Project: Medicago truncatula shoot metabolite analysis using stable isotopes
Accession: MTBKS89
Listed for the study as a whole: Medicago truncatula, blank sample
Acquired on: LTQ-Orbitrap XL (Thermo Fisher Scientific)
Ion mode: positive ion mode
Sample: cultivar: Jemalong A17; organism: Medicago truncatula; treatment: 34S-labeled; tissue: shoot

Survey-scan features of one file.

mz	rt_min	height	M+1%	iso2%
291.105	9.85	4.0e5	13	-
133.032	9.85	3.8e5	-	-
137.065	9.85	3.1e5	-	-
106.049	9.85	2.9e5	-	-
137.081	9.85	2.5e5	-	-
135.065	9.85	2.4e5	-	-
240.070	9.85	2.4e5	-	-
275.053	9.85	2.3e5	-	-
332.562	9.85	2.2e5	-	-
344.134	9.85	2.0e5	-	-
353.156	9.85	1.9e5	-	-
101.060	9.85	1.9e5	-	-
247.129	9.85	1.8e5	-	-
238.075	9.85	1.6e5	-	-
180.100	9.85	1.6e5	-	-
175.108	9.85	1.6e5	-	-
242.073	9.85	1.5e5	-	-
219.087	9.85	1.4e5	-	-
104.053	9.85	1.3e5	-	-
226.091	9.85	1.1e5	-	-
288.108	9.85	1.1e5	-	-
332.069	9.85	1.0e5	-	-
364.066	9.85	1.0e5	-	-
169.044	9.85	9.7e4	-	-
145.050	9.87	5.1e5	-	-
124.039	9.87	4.7e5	-	-
139.050	9.87	1.8e5	-	-
195.088	9.90	5.3e5	-	-
144.541	9.90	4.3e5	-	-
312.130	9.90	1.5e5	-	-
470.109	9.90	1.4e5	-	-
282.155	9.90	1.3e5	-	-
305.121	9.90	1.1e5	-	-
436.171	9.94	3.5e5	37	-
501.150	9.94	2.7e5	22	-
247.058	9.94	2.1e5	-	-
282.120	9.94	1.7e5	-	-
324.103	9.97	3.5e5	13	-
283.114	9.97	3.4e5	-	-
288.069	9.97	2.1e5	-	-
266.087	9.97	1.4e5	-	-
324.089	10.00	4.2e5	24	-
222.061	10.00	3.5e5	9	-
220.042	10.00	3.4e5	17	-
193.034	10.00	3.3e5	6	-
423.111	10.00	3.1e5	13	-
428.137	10.00	2.8e5	32	-
647.171	10.00	2.5e5	26	-
439.076	10.00	2.5e5	14	-
230.990	10.00	2.0e5	-	-
227.016	10.00	1.6e5	-	-
420.103	10.00	1.5e5	39	-
175.024	10.00	1.3e5	-	-
316.055	10.00	1.3e5	31	-
631.104	10.00	1.2e5	-	-
445.094	10.00	1.1e5	15	-
144.541	10.03	4.2e5	-	-
439.179	10.07	6.5e5	16	-
145.050	10.07	5.7e5	-	-
346.125	10.10	1.7e5	-	-
153.547	10.13	5.2e5	-	-
107.070	10.13	4.4e5	5	-
129.052	10.13	2.6e5	-	-
124.097	10.13	2.2e5	-	-
518.140	10.13	1.1e5	-	-
347.128	10.17	1.5e5	24	-
284.171	10.23	2.5e5	10	-
277.069	10.23	1.6e5	10	-
243.081	10.23	1.5e5	20	-
314.145	10.23	1.4e5	-	-
205.082	10.27	6.0e5	-	-
184.058	10.27	3.6e5	6	-
246.145	10.30	9.9e4	-	-
256.129	10.37	4.1e5	13	-
312.129	10.37	3.7e5	13	-
317.084	10.37	1.5e5	-	-
227.064	10.43	2.8e5	10	-
217.130	10.46	2.0e5	8	-
163.060	10.53	5.4e5	-	-
133.061	10.56	6.3e5	-	-
171.149	10.56	4.0e5	-	-
195.088	10.59	5.0e5	-	-
263.087	10.65	3.4e5	10	-
436.342	10.65	2.7e5	-	-
195.088	10.69	4.5e5	-	-
167.013	10.69	1.3e5	-	-
176.055	10.69	1.0e5	-	-
130.050	10.82	2.9e5	5	-
202.180	10.82	1.7e5	14	-
326.145	10.88	1.0e5	-	-
501.150	10.95	6.7e5	19	3
470.109	10.95	5.0e5	-	-
316.062	10.95	1.4e5	-	-
247.058	10.98	6.1e5	9	8
371.155	10.98	5.4e5	15	-
417.197	10.98	4.0e5	19	-
444.157	10.98	3.7e5	36	-
325.113	10.98	2.8e5	14	-
644.266	10.98	2.7e5	53	-
324.134	10.98	1.9e5	26	-
